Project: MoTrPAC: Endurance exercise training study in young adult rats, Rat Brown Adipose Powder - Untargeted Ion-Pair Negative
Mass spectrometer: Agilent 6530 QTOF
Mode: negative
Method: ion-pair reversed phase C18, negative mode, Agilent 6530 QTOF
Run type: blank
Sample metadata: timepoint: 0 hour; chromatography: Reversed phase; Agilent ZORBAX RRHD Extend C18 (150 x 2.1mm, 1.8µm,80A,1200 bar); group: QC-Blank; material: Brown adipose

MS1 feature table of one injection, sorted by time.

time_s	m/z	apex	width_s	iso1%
420	231.978	2.0e3	14	-
420	448.999	1.9e3	62	-
420	495.919	1.7e3	12	-
421	407.186	1.9e3	30	-
421	388.916	1.6e3	6	-
421	683.941	1.5e3	15	-
422	494.929	3.1e3	7	-
422	559.949	2.2e3	35	-
422	521.930	1.9e3	24	-
422	537.901	1.8e3	13	-
422	441.969	1.8e3	33	-
422	439.924	1.5e3	46	-
423	201.907	3.2e3	59	-
423	603.926	2.1e3	18	-
423	301.009	1.9e3	46	-
423	459.970	1.9e3	20	-
423	620.915	1.6e3	25	-
423	454.931	1.6e3	9	-
423	575.958	1.5e3	24	-
424	431.989	2.2e3	49	-
424	512.930	2.0e3	16	-
424	461.936	1.9e3	20	-
424	552.922	1.8e3	7	-
424	594.932	1.7e3	31	-
424	612.909	1.5e3	30	-
425	346.944	2.5e3	58	-
425	386.961	1.8e3	16	-
425	496.933	1.6e3	19	-
426	435.953	1.8e3	19	-
426	422.931	1.8e3	29	-
426	577.931	1.7e3	45	-
426	527.938	1.6e3	17	-
426	455.908	1.5e3	18	-
427	460.914	2.3e3	14	-
427	300.984	2.2e3	45	-
427	467.965	2.1e3	37	-
427	621.900	1.7e3	10	-
427	627.018	1.5e3	5	-
427	527.951	1.5e3	13	-
427	570.914	1.5e3	6	-
